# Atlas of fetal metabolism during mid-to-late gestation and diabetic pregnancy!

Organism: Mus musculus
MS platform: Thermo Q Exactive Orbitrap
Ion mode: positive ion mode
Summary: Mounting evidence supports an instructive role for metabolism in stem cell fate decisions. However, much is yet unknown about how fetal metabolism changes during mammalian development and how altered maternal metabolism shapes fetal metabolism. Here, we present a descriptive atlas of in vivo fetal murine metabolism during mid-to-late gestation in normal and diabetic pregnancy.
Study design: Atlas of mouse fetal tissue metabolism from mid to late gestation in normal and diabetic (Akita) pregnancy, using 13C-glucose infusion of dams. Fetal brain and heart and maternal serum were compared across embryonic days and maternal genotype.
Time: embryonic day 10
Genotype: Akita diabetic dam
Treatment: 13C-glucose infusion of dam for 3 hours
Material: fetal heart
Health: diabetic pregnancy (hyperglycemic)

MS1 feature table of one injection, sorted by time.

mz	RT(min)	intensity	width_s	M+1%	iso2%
702.751	16.24	2.9e4	28	-	-
308.856	16.24	2.7e4	28	-	-
124.944	16.24	2.6e4	27	-	-
602.795	16.24	2.6e4	38	-	-
330.863	16.24	2.4e4	24	-	-
160.925	16.24	2.3e4	21	-	-
160.908	16.24	1.9e4	17	-	-
742.768	16.24	1.8e4	21	-	-
540.795	16.24	1.6e4	34	-	-
414.846	16.24	1.6e4	45	-	-
730.744	16.24	1.5e4	24	-	-
560.829	16.24	1.4e4	21	-	-
144.903	16.24	1.3e4	27	-	-
160.955	16.24	1.3e4	24	-	-
421.173	16.24	1.2e4	56	-	-
649.768	16.24	1.2e4	21	-	-
202.892	16.30	1.3e5	24	-	-
306.884	16.30	1.1e5	21	-	-
344.840	16.30	1.1e5	21	-	-
80.954	16.30	9.1e4	27	-	-
366.822	16.30	8.0e4	21	-	-
322.832	16.30	8.0e4	24	-	-
322.858	16.30	7.0e4	21	-	-
428.822	16.30	6.8e4	21	-	-
574.805	16.30	6.8e4	28	-	-
596.787	16.30	5.2e4	28	-	-
144.909	16.30	4.8e4	21	-	-
79.990	16.30	3.9e4	27	-	-
284.876	16.30	3.6e4	24	-	-
696.743	16.30	3.0e4	21	-	-
780.725	16.30	3.0e4	21	-	-
490.823	16.30	3.0e4	21	-	-
512.805	16.30	3.0e4	24	-	-
428.797	16.30	2.9e4	28	-	-
144.881	16.30	2.7e4	31	-	-
658.787	16.30	2.5e4	21	-	-
144.945	16.30	2.3e4	31	-	-
634.743	16.30	2.3e4	17	-	-
618.769	16.30	2.3e4	35	-	-
346.838	16.30	2.2e4	17	-	-
718.725	16.30	2.2e4	21	-	-
450.804	16.30	2.1e4	45	-	-
864.708	16.30	2.1e4	24	-	-
494.768	16.30	2.0e4	41	-	-
246.882	16.30	1.9e4	17	-	-
352.846	16.30	1.9e4	28	-	-
674.760	16.30	1.9e4	17	-	-
802.707	16.30	1.8e4	24	-	-
324.830	16.30	1.7e4	21	-	-
576.803	16.30	1.5e4	24	-	-
222.902	16.30	1.5e4	21	-	-
640.750	16.30	1.5e4	31	-	-
510.742	16.30	1.3e4	42	-	-
880.682	16.30	1.3e4	27	-	-
78.949	16.30	1.3e4	21	-	-
740.705	16.30	1.2e4	27	-	-
746.717	16.30	1.2e4	31	-	-
758.742	16.30	1.1e4	21	-	-
682.768	16.30	9.7e3	21	-	-
600.732	16.30	8.0e3	34	-	-
657.755	16.30	7.6e3	21	-	-
578.750	16.30	7.1e3	17	-	-
216.868	16.35	2.2e5	21	-	-
282.839	16.35	2.1e5	21	-	-
138.919	16.35	1.8e5	21	-	-
178.873	16.35	1.5e5	21	-	-
260.858	16.35	1.2e5	21	-	-
96.928	16.35	1.1e5	21	-	-
298.813	16.35	5.8e4	17	-	-
218.866	16.35	4.9e4	21	-	-
284.838	16.35	4.7e4	21	-	-
590.779	16.35	3.9e4	24	-	-
388.804	16.35	3.8e4	49	-	-
612.761	16.35	3.5e4	21	-	-
444.796	16.35	3.5e4	17	-	-
360.814	16.35	3.3e4	17	-	-
382.796	16.35	2.9e4	21	-	-
406.840	16.35	2.9e4	21	-	-
140.918	16.35	2.8e4	21	-	-
276.832	16.35	2.6e4	17	-	-
243.981	16.35	2.4e4	45	-	-
262.856	16.35	2.4e4	17	-	-
160.909	16.35	2.2e4	17	-	-
534.786	16.35	2.1e4	41	-	-
628.735	16.35	2.1e4	14	-	-
338.806	16.35	2.0e4	17	-	-
712.716	16.35	2.0e4	17	-	-
528.779	16.35	1.8e4	21	-	-
550.760	16.35	1.8e4	17	-	-
238.876	16.35	1.7e4	17	-	-
164.898	16.35	1.7e4	21	-	-
506.797	16.35	1.7e4	17	-	-
592.777	16.35	1.6e4	17	-	-
300.811	16.35	1.6e4	17	-	-
606.753	16.35	1.6e4	14	-	-
404.778	16.35	1.5e4	21	-	-
160.847	16.35	1.4e4	21	-	-
734.699	16.35	1.3e4	14	-	-
430.821	16.35	1.3e4	52	-	-
444.771	16.35	1.3e4	17	-	-
662.734	16.35	1.2e4	38	-	-
598.785	16.35	1.1e4	21	-	-
390.802	16.35	1.1e4	42	-	-
232.040	16.35	1.0e4	56	-	-
488.761	16.35	9.7e3	24	-	-
436.828	16.35	7.6e3	24	-	-
224.913	16.41	9.5e4	59	-	-
288.007	16.41	2.7e4	52	-	-
277.095	16.41	2.0e4	59	-	-
127.953	16.41	1.9e4	24	-	-
130.952	16.41	1.9e4	24	-	-
198.923	16.41	1.8e4	49	-	-
111.979	16.41	1.7e4	34	-	-
143.927	16.41	1.5e4	17	-	-
170.944	16.41	1.5e4	41	-	-
152.972	16.47	1.2e5	41	-	-
89.069	16.47	8.8e4	31	-	-
136.999	16.47	2.1e4	28	-	-
167.945	16.47	1.6e4	52	-	-
151.972	16.47	1.2e4	38	-	-
374.828	16.47	8.6e3	49	-	-
562.779	16.47	8.2e3	27	-	-
210.937	16.52	8.4e3	45	-	-
97.007	16.52	8.3e3	17	-	-
732.803	16.52	7.5e3	14	-	-
518.787	16.52	6.0e3	14	-	-
258.937	16.59	4.3e4	28	-	-
324.908	16.59	2.5e4	21	-	-
302.926	16.59	1.7e4	41	-	-
207.938	16.59	1.0e4	45	-	-
273.910	16.59	7.4e3	31	-	-
192.965	16.64	6.7e4	31	-	-
176.991	16.64	1.7e4	24	-	-
242.963	16.64	1.5e4	21	-	-
386.909	16.64	1.1e4	14	-	-
364.901	16.64	9.9e3	17	-	-
191.964	16.64	7.5e3	35	-	-
470.891	16.64	6.9e3	14	-	-
398.872	16.64	6.0e3	17	-	-
496.793	16.70	5.8e3	28	-	-
252.144	16.70	5.8e3	357	-	-
89.072	16.70	5.1e3	364	-	-
512.767	16.76	7.0e3	21	-	-
117.103	16.76	6.3e3	382	-	-
212.091	16.81	3.8e4	21	-	-
213.095	16.81	1.4e4	28	-	-
226.911	16.81	1.4e4	49	-	-
344.855	16.81	7.5e3	28	-	-
328.881	16.81	6.2e3	24	-	-
298.813	16.87	4.7e4	21	-	-
240.886	16.87	4.1e4	31	-	-
360.814	16.87	3.2e4	21	-	-
276.832	16.87	2.8e4	21	-	-
232.842	16.87	1.5e4	18	-	-
422.814	16.87	1.2e4	18	-	-
460.770	16.87	1.1e4	14	-	-
376.788	16.87	1.0e4	14	-	-
500.869	16.87	1.0e4	67	-	-
446.795	16.87	9.9e3	24	-	-
320.837	16.87	9.8e3	21	-	-
622.727	16.87	9.8e3	14	-	-
390.829	16.87	9.4e3	39	-	-
362.812	16.87	8.7e3	14	-	-
242.885	16.87	8.6e3	24	-	-
314.787	16.87	8.4e3	14	-	-
212.136	16.87	8.0e3	86	-	-
522.771	16.87	7.8e3	14	-	-
238.876	16.87	6.7e3	14	-	-
516.843	16.87	6.6e3	21	-	-
728.690	16.87	6.6e3	14	-	-
384.794	16.87	6.2e3	14	-	-
196.938	16.87	5.9e3	36	-	-
316.868	16.87	4.9e3	18	-	-
342.170	16.87	4.5e3	157	-	-
128.071	16.87	4.4e3	75	-	-
324.857	16.93	1.8e4	35	-	-
218.892	16.93	1.7e4	21	-	-
238.891	16.93	1.6e4	28	-	-
340.831	16.93	1.6e4	28	-	-
250.843	16.93	1.5e4	18	-	-
172.920	16.93	1.4e4	25	-	-
316.815	16.93	1.3e4	25	-	-
406.803	16.93	1.1e4	32	-	-
422.778	16.93	1.0e4	21	-	-
274.858	16.93	9.4e3	25	-	-
254.865	16.93	9.4e3	18	-	-
356.806	16.93	8.0e3	21	-	-
212.116	16.93	6.8e3	25	-	-
216.909	16.93	6.4e3	18	-	-
360.829	16.93	6.2e3	18	-	-
528.743	16.93	6.0e3	14	-	-
198.124	16.93	5.4e3	354	-	-
282.881	16.93	5.0e3	21	-	-
438.753	16.93	4.9e3	14	-	-
212.128	16.99	2.6e4	47	-	-
194.877	16.99	2.3e4	28	-	-
156.946	16.99	2.2e4	70	-	-
300.841	16.99	2.1e4	32	-	-
258.884	16.99	1.6e4	36	-	-
152.920	16.99	1.6e4	28	-	-
